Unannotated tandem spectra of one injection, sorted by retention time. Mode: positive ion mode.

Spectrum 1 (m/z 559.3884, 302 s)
tall (above 33% of base peak): [171.1381]
medium (8-33%): [172.1416,541.3585,559.3873]
short (below 8%): [89.0593,133.0857,177.1127,542.3618]

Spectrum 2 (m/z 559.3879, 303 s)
tall (above 33% of base peak): [171.1380]
medium (8-33%): [172.1413,541.3585,559.3875]
short (below 8%): [89.0596,133.0858,177.1122,542.3613]

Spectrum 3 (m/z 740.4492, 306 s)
tall (above 33% of base peak): [740.4483]
short (below 8%): [171.1387,595.3302,737.4887]

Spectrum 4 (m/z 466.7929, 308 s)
tall (above 33% of base peak): [171.1377]
medium (8-33%): [89.0592,172.1415]
short (below 8%): [133.0874,144.0772,210.1172,232.1324,251.1603,303.2238,407.2098]

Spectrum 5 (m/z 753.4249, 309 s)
tall (above 33% of base peak): [753.4285]
medium (8-33%): [695.4207]
short (below 8%): [129.1030,171.1104,171.1363,172.1438,200.1376,266.1664,309.2757,319.1360,323.2662,337.1161,392.2211,410.1644,413.2269,413.2656,443.2178,489.0249,577.2659,657.4527,657.4909,675.2776,675.4761,692.5900,695.2805,750.4725,751.2421,751.4088]

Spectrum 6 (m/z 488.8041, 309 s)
tall (above 33% of base peak): [171.1376]
medium (8-33%): [133.0830,473.1432]
short (below 8%): [80.0543,89.0587,127.0907,127.1144,135.0945,143.0367,163.1544,177.1149,220.9967,225.0042,241.1234,247.2171,251.1521,267.1812,273.1719,283.1856,295.6866,340.1517,375.1916,391.2765,436.3013,459.2942,477.7570,486.3283,488.8000]

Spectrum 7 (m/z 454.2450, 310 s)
tall (above 33% of base peak): [171.1377,454.2482]
medium (8-33%): [138.0315,153.0857,214.1272,281.0930,420.4431,435.3235]
short (below 8%): [89.0593,100.0842,120.0922,127.1094,133.0603,141.1308,172.1286,185.0091,195.0640,205.1959,209.1593,215.1436,216.1486,226.0984,241.1563,258.9969,261.1362,409.1540,415.3028,439.3237]

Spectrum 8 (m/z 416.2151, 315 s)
tall (above 33% of base peak): [119.0853]
medium (8-33%): [120.0888,135.0803]
short (below 8%): [107.0858,281.1368]

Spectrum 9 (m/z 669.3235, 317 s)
tall (above 33% of base peak): [357.1478]
medium (8-33%): [171.1364,358.1509,571.3418]
short (below 8%): [177.1213,178.1227,187.0243,189.1121,197.0578,308.1778,331.1982,344.8852,355.1756,356.1283,357.0345,357.0612,359.1493,370.2301,377.1627,436.2304,489.3285,500.7635,526.1339,572.3419,587.4006,611.3459,649.0129,661.3911]

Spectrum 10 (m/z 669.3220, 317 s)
tall (above 33% of base peak): [357.1489,358.1516]
medium (8-33%): [133.0864,171.1354,190.1676,253.2187,288.0296,343.1338,359.1482,360.1925,390.2629,437.1920,452.1086,548.2903,591.3702,606.3462,621.1561,656.0667,666.2278,666.2952,666.4111]
short (below 8%): [126.0739,359.2027,371.2319,483.2695,552.8188,570.3048,592.2902]

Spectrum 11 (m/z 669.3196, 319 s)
tall (above 33% of base peak): [357.1442]
medium (8-33%): [358.1463,359.1401,571.3444,669.3104]
short (below 8%): [105.0719,117.0967,133.0910,155.1007,215.1783,227.1581,233.1896,249.1207,296.1794,324.2523,335.1844,343.1312,344.1308,353.1808,357.1934,373.1718,411.2701,444.2804,588.4195,589.2539,641.4116,664.4490,667.3367]

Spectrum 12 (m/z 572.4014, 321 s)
tall (above 33% of base peak): [185.1551,572.4080]
medium (8-33%): [133.0885,145.0459,186.1529,199.1125,208.1287,221.0878,227.1988,239.2360,255.1850,269.2121,271.1660,275.2016,313.2764,315.2862,321.1196,335.2208,370.1494,387.2532,451.1064,555.3719,556.2595,556.3758,569.2576,569.3279,570.3057,570.3306]

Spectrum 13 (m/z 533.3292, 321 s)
tall (above 33% of base peak): [533.3245]
medium (8-33%): [189.1594,258.1583,286.1523,386.2363,467.0804,471.1891,480.0240,504.3011,531.3529]
short (below 8%): [125.0434,133.0704,147.1151,185.1225,201.1638,214.1682,233.1943,235.1756,253.1447,261.1270,306.1703,309.0940,385.2256,414.2200,415.2289,447.1882,514.3596,514.9966]

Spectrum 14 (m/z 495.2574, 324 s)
tall (above 33% of base peak): [495.2614]
medium (8-33%): [89.0584,119.0887,124.0833,175.1484,295.1984,375.2097,377.1897,405.1658,415.2377,435.2436,436.2375,437.2131,461.3243,493.2452]
short (below 8%): [133.0862,185.1557,187.1409,235.1710,296.1919,299.2223,311.0685,315.1984,388.1468,446.3040,454.0173,459.3229,471.1408]

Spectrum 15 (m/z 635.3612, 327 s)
tall (above 33% of base peak): [497.2812,635.3633]
medium (8-33%): [105.0707,133.0845,133.1022,134.0922,147.1220,163.1449,171.1377,183.1152,199.1542,228.1458,251.2215,257.1942,258.1902,292.1233,317.1877,327.2067,459.2511,488.3220,498.2755,519.9606,557.3146,589.3475,604.3603,609.4171,633.3296,633.3715]

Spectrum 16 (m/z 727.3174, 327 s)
tall (above 33% of base peak): [413.2621,727.3203]
medium (8-33%): [145.1014,159.1242,225.1622,279.2268,285.1865,313.1783,323.2550,389.1738,414.2846,415.2791,427.2055,487.2417,560.2922,606.2965,607.2727,611.3325,625.6538,663.7835,665.3150,667.2897,668.3042,703.3031,723.3734,724.3178,724.4496,725.3363]

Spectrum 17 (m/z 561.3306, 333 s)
tall (above 33% of base peak): [561.3235]
medium (8-33%): [93.0726,95.0491,133.1024,143.0408,147.1176,161.1360,171.1150,171.1410,175.1478,199.1686,201.1646,202.1623,203.1497,259.2123,260.2133,261.1820,303.2153,321.2065,379.2639,381.2369,410.2298,438.2798,439.2512,471.0510,485.2542,501.2732]
short (below 8%): [185.1349]

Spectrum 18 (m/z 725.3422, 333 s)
tall (above 33% of base peak): [723.4462,725.3318]
medium (8-33%): [145.1019,148.0816,169.1015,180.0983,199.1349,283.2039,285.1887,345.2688,371.1609,425.2451,485.2634,565.2497,605.2874,645.3204,665.3114,666.3093,672.1880,693.4241,697.8337,703.2899,705.4398,722.3780,722.4258]
short (below 8%): [248.1318,520.1463,665.2047]

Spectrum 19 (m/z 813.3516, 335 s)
tall (above 33% of base peak): [811.3671,813.3567]
medium (8-33%): [87.0437,95.9050,146.1011,187.1565,209.1299,227.2042,251.1788,304.1516,312.1954,339.2433,372.2193,397.2091,470.3436,573.2732,691.3262,705.4221,707.4606,750.3558,751.3590,752.3588,753.3234,754.3318,803.3506,809.4813,810.3955,810.5226]

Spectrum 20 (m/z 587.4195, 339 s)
tall (above 33% of base peak): [199.1696]
medium (8-33%): [200.1728,569.3898,587.4200]
short (below 8%): [89.0594,133.0855,570.3942]

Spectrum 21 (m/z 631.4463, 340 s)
tall (above 33% of base peak): [199.1695]
medium (8-33%): [200.1730,613.4158,631.4454]
short (below 8%): [89.0597,133.0856,614.4196]

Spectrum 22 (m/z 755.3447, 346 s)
tall (above 33% of base peak): [753.3725,755.3442]
medium (8-33%): [173.1299,177.1132,253.1966,514.2900,515.2839,516.2708,635.3011,693.3525,694.3553,695.3235,751.3752,752.3767,752.4252]
short (below 8%): [121.0999,199.1492,215.1254,227.1895,255.2093,325.2751,337.2702,526.8170,633.3311,696.3220,749.8755,751.5022,753.4896]

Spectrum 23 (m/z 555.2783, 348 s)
tall (above 33% of base peak): [555.2780]
medium (8-33%): [89.0612,125.0940,171.1333,177.1290,215.1290,320.0959,379.1743,435.2257,495.2560,552.4066,553.2937,553.3378]
short (below 8%): [103.0400,126.0187,151.0816,161.1174,175.1204,179.1143,195.0893,199.1673,209.1100,239.1463,317.2642,342.9333,399.1987,496.2649,553.2552]

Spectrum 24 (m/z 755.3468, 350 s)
tall (above 33% of base peak): [753.3670,755.3550]
medium (8-33%): [177.1073,313.2162,393.2318,575.2908,633.3275,693.3577,695.3188,753.5089]
short (below 8%): [87.0461,218.0728,227.2073,231.1254,300.9118,337.2697,389.2159,397.2913,453.2587,481.2623,513.2781,514.2867,573.2891,574.3134,634.3266,694.3462,696.3142,751.3801]

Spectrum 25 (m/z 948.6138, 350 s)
tall (above 33% of base peak): [171.1381,215.1277,948.6076]
medium (8-33%): [133.0856,133.1033,158.1004,161.1417,172.1422,223.1299,253.1098,281.2412,333.1573,337.2375,383.1723,385.1730,389.1343,453.2787,461.1639,529.3430,534.5804,575.3218,619.2846,658.4288,659.6278,751.4847,889.7501,905.9440,930.5425]

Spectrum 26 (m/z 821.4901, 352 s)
tall (above 33% of base peak): [821.4891]
medium (8-33%): [171.1364,215.1278,817.5325]
short (below 8%): [117.0900,126.1394,135.0176,153.0942,161.1304,163.0477,168.0914,172.1424,195.1191,216.1321,281.1703,281.2460,372.1728,437.2095,589.8171,594.3360,733.4301,757.4232,759.3725,817.4879,818.4760,818.5562,819.4244,819.4606]

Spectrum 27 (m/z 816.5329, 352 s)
tall (above 33% of base peak): [171.1388,215.1287,816.5341]
medium (8-33%): [172.1416,215.1651,303.1823,433.2361,476.2743,477.2763]
short (below 8%): [120.9653,125.0981,133.0856,143.0968,159.1149,173.1359,179.1815,241.0557,243.1673,259.1507,307.2015,347.2047,415.2192,459.2697,476.2352,755.9418,791.4404,809.6689,814.3639]

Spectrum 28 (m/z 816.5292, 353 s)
tall (above 33% of base peak): [171.1384,215.1275,812.5236,816.5324]
medium (8-33%): [117.0755,133.0845,145.1033,157.0966,157.8419,169.1257,172.1423,177.1114,195.1046,211.1489,223.1454,224.1513,259.1509,265.2154,297.2365,303.1832,323.2135,469.2100,503.3283,737.5114,812.3898,813.3924,813.4814,814.5117]

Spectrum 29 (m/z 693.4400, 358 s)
tall (above 33% of base peak): [693.4401]
medium (8-33%): [690.4568,691.4492]
short (below 8%): [87.0410,89.0572,101.0711,133.0904,181.1201,185.1321,209.0970,213.1857,248.0734,254.1424,306.1527,365.2435,397.2365,457.2512,507.2776,515.2889,517.2834,577.2943,631.3524,635.3272,636.3438,637.3218,655.4478,673.2625,689.4507]

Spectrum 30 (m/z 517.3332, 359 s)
tall (above 33% of base peak): [517.3336]
short (below 8%): [89.0597,119.0841,121.1018,173.1444,177.1096,177.1704,191.2058,200.1564,210.1051,232.1277,275.2026,277.2582,323.2017,328.1979,329.1310,358.2373,441.0078,441.2811,443.2854,454.1423,463.3491,468.3049,514.3099,514.3715,514.7238,515.2591,515.3422]

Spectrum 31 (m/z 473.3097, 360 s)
tall (above 33% of base peak): [473.3072]
medium (8-33%): [205.1621,388.0898,443.1985,457.3403,471.2908,471.3377]
short (below 8%): [81.0702,95.0858,153.1268,161.1318,163.1121,187.1502,192.1794,210.1256,215.1906,217.0475,221.1530,273.2228,276.2398,297.2165,299.1872,306.9919,311.1446,322.1330,410.0451,424.2665,453.3136]

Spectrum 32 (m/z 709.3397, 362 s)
tall (above 33% of base peak): [707.4249,709.3449]
medium (8-33%): [118.0844,196.1388,281.2489,297.2486,469.2578,589.2981,649.3125,650.3194,706.4348]
short (below 8%): [80.0535,129.0653,188.1064,257.1082,341.2109,366.3039,387.2980,472.1765,529.2865,531.3398,590.3090,615.8341,623.0084,629.3365,705.4295,705.9357,706.9053]

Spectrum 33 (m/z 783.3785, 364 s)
tall (above 33% of base peak): [781.3853,783.3804]
medium (8-33%): [117.0716,133.0853,171.1368,177.1101,229.1447,483.2776,543.2940,601.3306,661.3634,663.3621,721.3762,722.3725,722.4153,723.3541,724.3546,780.3804,781.5082]
short (below 8%): [256.1574,485.3269,496.2684,603.3185,642.3478,663.3248,725.4129,779.5038,780.4753]

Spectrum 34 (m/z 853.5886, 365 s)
tall (above 33% of base peak): [853.5909]
medium (8-33%): [850.5569]
short (below 8%): [119.0473,155.1093,189.1243,200.0331,231.1134,279.0170,283.0972,307.2622,321.2556,444.3638,673.3267,700.9214,733.3503,734.3903,743.0017,792.3716,796.4267,844.7917,848.0206,849.5635,849.6329,850.4376,850.4833,851.4803,851.5646,851.6292]

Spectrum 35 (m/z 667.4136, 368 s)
tall (above 33% of base peak): [89.0587,133.0853,177.1120,665.4205,665.7585,667.4061]
medium (8-33%): [80.0557,85.1031,87.0427,121.0635,124.0812,131.0712,165.0879,199.0939,199.1725,221.1378,247.2074,291.2335,418.7922,495.2542,609.3218,627.2617,659.7565,660.4224,661.3956,661.7361,664.3834,664.4303]

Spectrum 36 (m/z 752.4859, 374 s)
tall (above 33% of base peak): [752.4860]
short (below 8%): [227.2008,228.2042,551.3047,749.4498,749.9511]

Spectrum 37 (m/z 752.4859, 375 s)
tall (above 33% of base peak): [752.4861]
short (below 8%): [227.2007,228.2044,551.3051]

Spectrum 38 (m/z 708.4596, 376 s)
tall (above 33% of base peak): [708.4594]
short (below 8%): [507.2785]

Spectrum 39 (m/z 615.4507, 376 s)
tall (above 33% of base peak): [227.2008]
medium (8-33%): [228.2041,597.4211,615.4501]
short (below 8%): [89.0594,133.0855,598.4246]

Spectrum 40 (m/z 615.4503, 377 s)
tall (above 33% of base peak): [227.2008]
medium (8-33%): [228.2042,597.4223,615.4510]
short (below 8%): [89.0595,133.0853,598.4241]

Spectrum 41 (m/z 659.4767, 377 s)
tall (above 33% of base peak): [227.2008]
medium (8-33%): [228.2043,641.4496,659.4778]
short (below 8%): [89.0597,133.0859]

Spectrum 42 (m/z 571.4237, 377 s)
tall (above 33% of base peak): [227.2008]
medium (8-33%): [228.2043,553.3953,571.4243]
short (below 8%): [89.0595,133.0859,554.3975]

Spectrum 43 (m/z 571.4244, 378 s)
tall (above 33% of base peak): [227.2007]
medium (8-33%): [228.2039,553.3949,571.4243]
short (below 8%): [89.0597,133.0858,554.3981]

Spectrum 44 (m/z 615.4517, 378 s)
tall (above 33% of base peak): [227.2007]
medium (8-33%): [228.2036,597.4213,615.4514]
short (below 8%): [89.0595,133.0853,598.4255]

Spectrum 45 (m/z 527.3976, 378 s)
tall (above 33% of base peak): [227.2008]
medium (8-33%): [228.2045,509.3689]
short (below 8%): [133.0862,510.3734,527.3988]

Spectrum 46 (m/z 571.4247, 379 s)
tall (above 33% of base peak): [227.2008]
medium (8-33%): [228.2042,553.3951,571.4247]
short (below 8%): [89.0597,133.0862,554.3995]

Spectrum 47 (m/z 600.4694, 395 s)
tall (above 33% of base peak): [133.0848,600.4714]
medium (8-33%): [89.0594,144.0826,149.0948,158.1183,177.1120,213.2306,221.1340,225.1615,227.1995,259.1711,268.1446,303.2367,309.2048,379.2799,415.2669,455.2355,495.2535,583.4536,584.4507,585.4546,597.3469,597.4027,598.3647,598.6727,598.7662,598.8375]

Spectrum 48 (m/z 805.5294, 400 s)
tall (above 33% of base peak): [805.5302]
short (below 8%): [89.0612,95.0869,119.0839,133.0852,145.1004,161.1281,177.1123,183.1335,199.1454,203.1802,227.1984,307.2654,309.2672,321.2396,325.2728,326.2700,331.1744,441.2932,507.2853,509.3208,751.4145,801.4705,801.5760,802.5195,802.5792,802.9883,803.4756]

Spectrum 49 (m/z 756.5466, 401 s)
tall (above 33% of base peak): [325.2735,753.4018,754.4045,756.5449]
medium (8-33%): [89.0574,131.0887,133.0839,307.2636,453.2970,513.3177,573.3421,633.3642,634.3690,693.3856,694.3845,753.4745]
short (below 8%): [161.1289,175.1429,201.1636,213.1619,227.1999,326.2787,397.2239,463.2570,721.5040,752.4778,753.3202,753.9609]

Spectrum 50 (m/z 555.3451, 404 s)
tall (above 33% of base peak): [227.2016,255.2320,555.3448]
medium (8-33%): [89.0593,133.0885,228.2029,256.2356,552.8651,553.3506]
short (below 8%): [166.0930,177.1117,188.0993,210.1112,221.1383,229.2053,232.1284,257.2400,283.2595,315.2178,439.7534,544.3588,544.8572,552.3256]

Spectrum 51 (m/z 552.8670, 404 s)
tall (above 33% of base peak): [227.2008,255.2328]
medium (8-33%): [89.0588,133.0854,177.1124,228.2055,256.2345,552.8708]
short (below 8%): [85.1025,87.0438,155.1006,325.2773,385.2552,406.9248,541.8758,544.3444,545.3661,550.0823,551.3550]

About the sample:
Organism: Homo sapiens
Mass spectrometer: maXis impact HD
Preparation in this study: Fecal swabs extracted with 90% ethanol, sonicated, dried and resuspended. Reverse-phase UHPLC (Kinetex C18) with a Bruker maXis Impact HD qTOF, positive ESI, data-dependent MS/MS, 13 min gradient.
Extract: 90% ethanol-water
Method: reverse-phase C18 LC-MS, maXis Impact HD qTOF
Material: stool (fecal swab)
Title: American Gut Phase 1 - Metabolomics
